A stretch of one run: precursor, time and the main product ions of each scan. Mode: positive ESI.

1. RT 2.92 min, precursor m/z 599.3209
79.0574 (16), 81.0371 (12), 81.0726 (15), 83.0887 (23), 95.0874 (17), 97.1050 (12), 98.9867 (62), 109.1047 (14), 116.9998 (8), 125.0030 (10), 155.0124 (11), 184.0758 (36), 339.2913 (100), 340.2968 (17)

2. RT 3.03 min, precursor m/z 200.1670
79.0588 (14), 80.0614 (24), 81.0735 (20), 93.9589 (12), 94.0762 (16), 95.0890 (100), 119.0883 (14), 130.0765 (24), 152.1557 (13), 156.9819 (12), 175.9679 (21), 181.1185 (13), 183.1373 (13), 185.1219 (18)

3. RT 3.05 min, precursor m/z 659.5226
79.0574 (48), 81.0729 (97), 83.0881 (34), 85.0666 (17), 91.0565 (27), 93.0722 (30), 95.0886 (56), 97.1048 (26), 107.0892 (15), 109.1044 (100), 155.1093 (22), 172.1354 (32), 173.1211 (24), 184.0745 (19)

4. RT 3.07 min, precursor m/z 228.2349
79.0565 (2), 85.1030 (5), 88.0787 (10), 102.0953 (10), 104.0962 (2), 109.0989 (3), 110.0942 (3), 116.1109 (4), 118.9684 (4), 122.0737 (3), 130.1216 (2), 191.1499 (3), 191.1858 (3), 228.2345 (100)

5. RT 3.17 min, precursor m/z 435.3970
79.0579 (4), 81.0728 (8), 91.0565 (11), 93.0728 (9), 95.0883 (11), 98.0991 (5), 109.1044 (14), 119.0889 (6), 136.1124 (6), 137.0985 (10), 154.1253 (100), 155.1277 (7), 171.1533 (26), 435.4030 (7)

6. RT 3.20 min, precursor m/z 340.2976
79.0561 (27), 81.0719 (100), 95.0889 (83), 97.0586 (13), 97.1040 (14), 98.1036 (11), 100.0784 (22), 109.1038 (22), 125.0986 (15), 163.1503 (12), 188.0267 (13), 190.0215 (20), 263.2385 (14), 280.2658 (24)

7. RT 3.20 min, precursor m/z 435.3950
79.0585 (8), 81.0734 (9), 83.0872 (6), 91.0574 (14), 93.0726 (6), 107.0864 (7), 109.1037 (23), 126.1334 (7), 137.0995 (9), 154.1257 (100), 155.1250 (11), 171.1517 (36), 172.1482 (5), 435.3953 (10)

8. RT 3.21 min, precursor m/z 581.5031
81.0723 (3), 83.0880 (2), 86.1000 (19), 95.0879 (5), 98.9888 (3), 104.1101 (8), 125.0030 (5), 184.0758 (38), 185.0810 (3), 302.2470 (100), 303.2505 (14), 304.2595 (5), 578.4191 (4), 579.4198 (3)

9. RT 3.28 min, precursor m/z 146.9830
79.0560 (9), 82.9389 (11), 105.9544 (7), 116.0552 (8), 122.9715 (5), 123.9673 (100)

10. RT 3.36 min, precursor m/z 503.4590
79.0583 (9), 81.0732 (100), 84.0844 (28), 95.0877 (31), 109.1021 (12), 110.0626 (50), 123.1191 (98), 364.3210 (28), 402.3727 (10), 403.3780 (9), 430.3694 (73), 431.3741 (23), 432.3854 (25), 503.4580 (58)

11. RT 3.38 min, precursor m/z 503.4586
81.0731 (100), 82.0718 (13), 84.0834 (29), 95.0880 (47), 109.1042 (11), 110.0622 (31), 121.1062 (15), 123.1198 (95), 124.1216 (23), 364.3264 (40), 430.3662 (86), 431.3690 (25), 432.3824 (22), 503.4602 (44)

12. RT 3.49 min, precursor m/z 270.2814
83.0534 (3), 83.0883 (4), 86.0578 (3), 88.0793 (11), 102.0941 (8), 116.9768 (3), 125.0643 (3), 128.1146 (3), 130.1244 (3), 153.1305 (3), 163.0252 (3), 172.1695 (5), 215.2190 (5), 270.2820 (100)

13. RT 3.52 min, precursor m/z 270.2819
79.0576 (11), 81.0744 (4), 88.0787 (11), 99.0795 (5), 102.0932 (4), 103.0885 (4), 134.9943 (3), 135.1205 (3), 135.9746 (6), 150.0197 (6), 158.0276 (3), 177.1020 (3), 214.0211 (5), 270.2813 (100)

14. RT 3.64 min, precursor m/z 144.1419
79.0573 (11), 91.9675 (13), 98.9522 (4), 110.9604 (11), 121.9681 (100), 123.9661 (7), 131.9638 (7), 142.0635 (7), 144.1400 (15)

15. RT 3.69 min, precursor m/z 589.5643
81.0734 (4), 86.1004 (19), 104.1096 (10), 123.1194 (6), 125.0042 (27), 166.0581 (4), 184.0778 (23), 304.2636 (76), 305.2680 (7), 306.2798 (100), 307.2818 (27), 308.2829 (6), 309.2494 (4), 373.2579 (4)

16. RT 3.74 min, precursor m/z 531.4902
81.0722 (100), 83.0883 (21), 84.0842 (28), 95.0883 (23), 96.0918 (10), 110.0625 (16), 123.1199 (72), 124.1246 (8), 392.3535 (41), 430.3988 (9), 458.4008 (63), 459.4018 (21), 460.4104 (15), 531.4915 (53)

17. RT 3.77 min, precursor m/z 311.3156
79.0569 (59), 81.0734 (86), 83.0515 (29), 83.0888 (100), 86.0635 (35), 93.0730 (53), 95.0890 (54), 97.1037 (49), 107.0875 (28), 121.1037 (33), 135.1192 (26), 275.2747 (27), 293.2859 (52), 311.3156 (37)

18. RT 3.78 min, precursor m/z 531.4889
81.0726 (80), 82.0743 (9), 84.0838 (22), 93.0736 (8), 95.0885 (28), 110.0619 (41), 123.1196 (100), 124.1226 (12), 392.3529 (25), 393.3567 (6), 458.4017 (69), 459.4051 (13), 460.4168 (14), 531.4903 (64)

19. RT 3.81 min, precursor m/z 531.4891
79.0594 (9), 81.0736 (69), 83.0879 (17), 84.0836 (29), 95.0888 (25), 109.0692 (7), 109.1043 (10), 110.0609 (13), 123.1196 (100), 392.3489 (20), 458.3995 (65), 459.4042 (25), 460.4166 (15), 531.4894 (79)

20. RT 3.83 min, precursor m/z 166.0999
83.0623 (34), 85.0518 (12), 124.0900 (100), 125.0809 (10), 126.0119 (4), 133.9820 (11)

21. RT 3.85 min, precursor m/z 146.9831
75.0644 (7), 91.0569 (11), 99.0022 (12), 100.9522 (11), 121.1083 (12), 122.9683 (4), 123.9677 (100), 125.9845 (11), 128.9765 (9), 133.9622 (11)

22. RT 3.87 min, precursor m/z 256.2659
79.0592 (3), 83.0886 (6), 84.0829 (12), 88.0798 (8), 95.0778 (2), 99.1050 (2), 113.0303 (3), 153.0511 (1), 163.0766 (3), 186.1811 (2), 211.8923 (3), 222.0679 (1), 238.2550 (3), 256.2658 (100)

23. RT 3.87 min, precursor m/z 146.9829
107.9434 (12), 122.9604 (9), 123.9240 (16), 123.9671 (100), 124.0166 (10), 125.9953 (6)

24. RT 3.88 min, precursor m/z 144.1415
103.0913 (11), 117.0682 (9), 119.9742 (5), 121.9416 (7), 121.9688 (100), 122.9688 (8), 123.9686 (12), 126.9685 (10), 131.9699 (23), 144.1399 (14)

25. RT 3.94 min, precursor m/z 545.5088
79.0604 (18), 81.0730 (44), 84.0837 (21), 95.0883 (23), 109.1044 (9), 110.0630 (25), 123.1203 (100), 124.1245 (29), 133.9768 (13), 406.3763 (8), 472.4179 (44), 473.4178 (18), 543.4644 (10), 545.5066 (62)

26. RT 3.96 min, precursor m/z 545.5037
81.0723 (100), 82.0690 (14), 84.0844 (11), 95.0871 (24), 96.0939 (12), 110.0644 (23), 110.1079 (9), 123.1191 (79), 406.3737 (10), 407.3727 (12), 472.4144 (42), 473.4142 (11), 543.4954 (10), 545.5062 (60)

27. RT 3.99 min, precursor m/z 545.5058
79.0582 (15), 81.0726 (84), 82.0758 (12), 83.0895 (17), 84.0830 (41), 94.0804 (11), 95.0876 (22), 109.1059 (20), 123.1198 (100), 124.0752 (12), 406.3696 (20), 472.4158 (43), 473.4199 (28), 545.5037 (62)

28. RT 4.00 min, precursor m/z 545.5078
81.0733 (77), 82.0759 (14), 84.0833 (18), 95.0890 (41), 110.0648 (11), 123.1200 (100), 124.1233 (10), 133.1009 (9), 406.3651 (10), 444.4308 (8), 472.4171 (35), 473.4258 (15), 543.4874 (11), 545.5076 (39)

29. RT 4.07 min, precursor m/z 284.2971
79.0559 (7), 81.0734 (5), 83.0880 (5), 86.0638 (6), 88.0785 (17), 93.0726 (3), 95.0859 (2), 97.0682 (3), 97.1059 (2), 100.0760 (2), 102.0935 (6), 116.1092 (3), 123.1186 (3), 284.2968 (100)

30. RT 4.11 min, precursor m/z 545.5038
79.0583 (7), 81.0728 (100), 82.0707 (8), 84.0853 (27), 95.0901 (12), 96.0919 (5), 123.1198 (91), 184.0777 (18), 406.3672 (14), 470.4006 (9), 472.4157 (28), 473.4387 (7), 474.4332 (6), 545.5054 (40)

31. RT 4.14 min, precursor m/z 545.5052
79.0572 (11), 81.0731 (100), 82.0737 (10), 84.0841 (34), 95.0898 (29), 110.0624 (14), 123.1191 (87), 124.1214 (8), 125.0034 (13), 184.0746 (21), 406.3668 (9), 472.4286 (22), 474.4355 (9), 545.5062 (42)

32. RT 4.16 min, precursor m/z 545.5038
81.0729 (62), 84.0850 (29), 85.1067 (7), 95.0892 (20), 109.1055 (7), 110.0642 (26), 123.1192 (100), 124.1228 (13), 184.0764 (8), 406.3730 (11), 472.4167 (23), 473.4179 (15), 474.4345 (23), 545.4995 (45)

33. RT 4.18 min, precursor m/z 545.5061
81.0726 (81), 82.0720 (14), 83.0894 (10), 84.0841 (25), 95.0882 (18), 108.0950 (9), 110.0624 (19), 121.1040 (10), 123.1193 (100), 184.0752 (22), 472.4129 (31), 473.4227 (15), 474.4287 (25), 545.5065 (36)

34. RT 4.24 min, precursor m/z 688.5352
81.0738 (7), 82.0682 (9), 83.0878 (7), 86.0988 (23), 96.0837 (7), 125.0027 (30), 184.0758 (86), 224.2411 (24), 236.2399 (100), 237.2427 (14), 250.2541 (11), 254.2494 (9), 264.2705 (11), 490.4626 (7)

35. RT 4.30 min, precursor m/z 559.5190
81.0742 (93), 82.0695 (16), 84.0844 (24), 95.0895 (37), 109.1078 (12), 110.0636 (29), 123.1197 (98), 250.2547 (26), 420.3842 (34), 458.4334 (13), 486.4293 (61), 487.4328 (42), 488.4428 (17), 559.5210 (100)

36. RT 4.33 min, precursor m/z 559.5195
81.0722 (63), 82.0696 (18), 84.0838 (11), 95.0878 (31), 97.1035 (14), 110.0623 (27), 123.1189 (77), 250.2492 (17), 251.2538 (16), 420.3923 (17), 486.4348 (71), 487.4342 (24), 488.4446 (12), 559.5226 (100)

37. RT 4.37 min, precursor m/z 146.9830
92.9358 (10), 100.9464 (9), 121.9680 (10), 123.9676 (100), 133.9666 (18)

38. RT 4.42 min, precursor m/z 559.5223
81.0723 (78), 82.0760 (10), 83.0886 (14), 84.0842 (23), 95.0888 (36), 109.1050 (15), 110.0638 (20), 123.1205 (100), 420.3860 (23), 486.4300 (64), 487.4341 (19), 488.4552 (9), 489.4531 (10), 559.5199 (57)

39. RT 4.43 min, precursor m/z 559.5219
81.0731 (100), 82.0691 (13), 84.0835 (31), 95.0888 (40), 109.1056 (13), 110.0632 (24), 119.0890 (6), 123.1196 (81), 124.1209 (9), 347.3672 (6), 420.3821 (14), 486.4294 (49), 487.4374 (18), 559.5206 (42)

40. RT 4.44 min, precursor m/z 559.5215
79.0562 (10), 81.0727 (69), 82.0746 (14), 84.0836 (28), 93.0731 (9), 95.0886 (26), 109.1033 (10), 110.0628 (21), 123.1193 (100), 420.3865 (16), 486.4322 (38), 487.4367 (15), 488.4478 (13), 559.5226 (42)

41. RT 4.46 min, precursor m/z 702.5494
81.0737 (3), 82.0683 (8), 86.1001 (24), 125.0019 (24), 184.0762 (100), 185.0804 (4), 238.2538 (9), 239.2596 (3), 250.2564 (58), 251.2601 (12), 268.2674 (5), 504.4834 (4), 522.4919 (2), 684.5489 (2)

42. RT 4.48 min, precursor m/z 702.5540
82.0685 (14), 83.0875 (4), 86.0993 (35), 96.0839 (6), 125.0015 (29), 184.0758 (99), 185.0796 (7), 238.2552 (11), 239.2599 (4), 250.2550 (100), 251.2587 (15), 268.2643 (8), 504.4768 (6), 684.5456 (5)

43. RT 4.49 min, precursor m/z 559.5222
81.0731 (81), 84.0835 (19), 91.0558 (8), 95.0920 (11), 109.1024 (7), 110.0630 (24), 123.1191 (100), 135.1204 (9), 138.0998 (10), 422.4002 (9), 486.4350 (33), 487.4375 (16), 488.4530 (9), 559.5208 (43)

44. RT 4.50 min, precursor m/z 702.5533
81.0729 (5), 82.0683 (11), 83.0881 (4), 86.0996 (31), 93.0732 (3), 95.0887 (5), 96.0831 (4), 125.0028 (28), 184.0761 (100), 185.0798 (6), 238.2557 (13), 250.2553 (88), 251.2585 (18), 268.2666 (6)

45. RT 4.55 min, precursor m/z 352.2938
79.0583 (6), 82.0693 (13), 86.1001 (27), 96.0838 (8), 98.9904 (13), 104.1091 (7), 116.9975 (5), 125.0020 (40), 143.0143 (4), 184.0759 (100), 185.0801 (4), 186.0848 (6), 264.2703 (44), 265.2702 (7)

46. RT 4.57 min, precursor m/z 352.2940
79.0586 (6), 81.0607 (6), 82.0684 (21), 86.0996 (67), 87.1036 (6), 93.0753 (4), 98.9873 (22), 108.0845 (4), 116.9950 (7), 125.0031 (64), 184.0755 (100), 230.1408 (5), 264.2709 (56), 265.2773 (5)

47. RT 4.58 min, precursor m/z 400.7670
79.0582 (14), 86.0994 (39), 102.0943 (10), 103.1007 (9), 125.0011 (32), 144.0013 (10), 171.0295 (8), 184.0319 (8), 184.0755 (100), 185.0769 (7), 188.0277 (9), 218.0166 (8), 264.2672 (8), 273.0130 (9)

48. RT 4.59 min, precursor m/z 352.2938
82.0681 (32), 86.0996 (46), 94.0691 (9), 95.0733 (5), 95.0876 (5), 96.0835 (6), 98.9870 (24), 116.9984 (10), 125.0033 (54), 143.0110 (6), 184.0765 (100), 185.0769 (8), 230.1401 (5), 264.2690 (62)

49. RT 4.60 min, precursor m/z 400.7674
86.0988 (38), 95.0917 (12), 102.0958 (15), 104.1136 (14), 125.0016 (42), 143.0009 (11), 155.0031 (20), 167.0011 (12), 169.0184 (14), 183.0358 (14), 184.0761 (100), 185.0798 (18), 270.0161 (11), 293.1535 (13)

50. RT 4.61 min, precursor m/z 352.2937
79.0600 (5), 81.0609 (9), 82.0679 (32), 86.0997 (85), 87.1023 (5), 94.0683 (6), 95.0731 (7), 96.0843 (9), 98.9866 (45), 104.1099 (16), 125.0028 (86), 143.0133 (7), 184.0769 (100), 264.2697 (50)

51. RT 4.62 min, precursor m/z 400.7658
81.0717 (7), 86.0992 (34), 102.0936 (9), 125.0011 (21), 131.0044 (7), 158.0172 (9), 166.0669 (8), 184.0357 (9), 184.0753 (100), 199.9417 (10), 213.9444 (8), 231.9577 (11), 258.0048 (8), 273.0155 (7)

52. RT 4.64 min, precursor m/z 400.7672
86.1000 (36), 116.9864 (6), 125.0011 (16), 128.9872 (6), 143.0097 (8), 153.9965 (8), 184.0766 (100), 185.0745 (8), 216.9409 (6), 258.0052 (7), 264.2706 (7), 294.1661 (6), 380.2467 (6), 390.2610 (5)

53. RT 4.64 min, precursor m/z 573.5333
81.0731 (81), 82.0685 (26), 84.0837 (21), 95.0897 (51), 100.0417 (17), 109.1053 (23), 110.0625 (23), 123.1188 (82), 124.1215 (20), 180.1075 (16), 264.2736 (26), 500.4452 (67), 501.4524 (18), 573.5372 (100)

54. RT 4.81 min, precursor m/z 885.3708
83.0527 (9), 91.0574 (50), 92.0593 (4), 119.0883 (100), 120.0922 (8), 184.0758 (6), 197.0395 (3), 377.0555 (8), 455.1028 (4), 649.2143 (5), 689.2472 (4), 767.2906 (6), 807.3229 (5), 885.3677 (12)

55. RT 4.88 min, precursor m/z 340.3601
81.0751 (3), 83.0853 (6), 85.1035 (3), 88.0780 (17), 95.0900 (10), 102.0964 (10), 116.1088 (5), 118.0418 (3), 128.1100 (3), 130.1246 (4), 165.1674 (3), 174.1214 (3), 228.2322 (3), 340.3614 (100)

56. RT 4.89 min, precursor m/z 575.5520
79.0564 (12), 81.0731 (98), 82.0775 (12), 84.0845 (18), 95.0901 (20), 123.1192 (100), 124.1251 (11), 436.4299 (10), 500.4525 (16), 501.4634 (11), 502.4672 (21), 503.4691 (15), 573.5352 (40), 575.5526 (60)

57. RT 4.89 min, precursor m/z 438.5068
83.0906 (7), 86.1086 (6), 95.0386 (6), 98.9831 (6), 107.0878 (10), 123.0570 (10), 176.9982 (7), 184.0661 (10), 216.9432 (6), 341.3116 (11), 356.9188 (9), 419.4112 (6), 421.7609 (7), 438.5048 (100)

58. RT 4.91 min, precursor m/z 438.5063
95.0859 (6), 138.9160 (5), 148.0103 (9), 154.9984 (5), 156.9255 (11), 171.0000 (6), 208.1456 (8), 214.2621 (7), 229.0465 (7), 262.9968 (5), 286.0315 (6), 434.4266 (8), 436.3128 (3), 438.5042 (100)

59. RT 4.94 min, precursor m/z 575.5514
79.0574 (13), 81.0737 (59), 83.0867 (9), 84.0849 (38), 95.0880 (37), 123.1202 (100), 124.1236 (12), 436.4135 (16), 482.4367 (10), 500.4449 (16), 502.4598 (36), 503.4627 (9), 573.5380 (28), 575.5530 (60)

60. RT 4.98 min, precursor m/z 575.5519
79.0563 (10), 81.0735 (57), 84.0842 (25), 95.0906 (15), 97.1039 (15), 107.0881 (8), 110.0619 (12), 123.1195 (100), 124.1234 (9), 436.4166 (12), 500.4498 (9), 502.4658 (38), 503.4659 (12), 575.5535 (70)

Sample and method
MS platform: maXis
Run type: pooled QC
Study: Molecular changes associated with cutaneous leishmaniasis
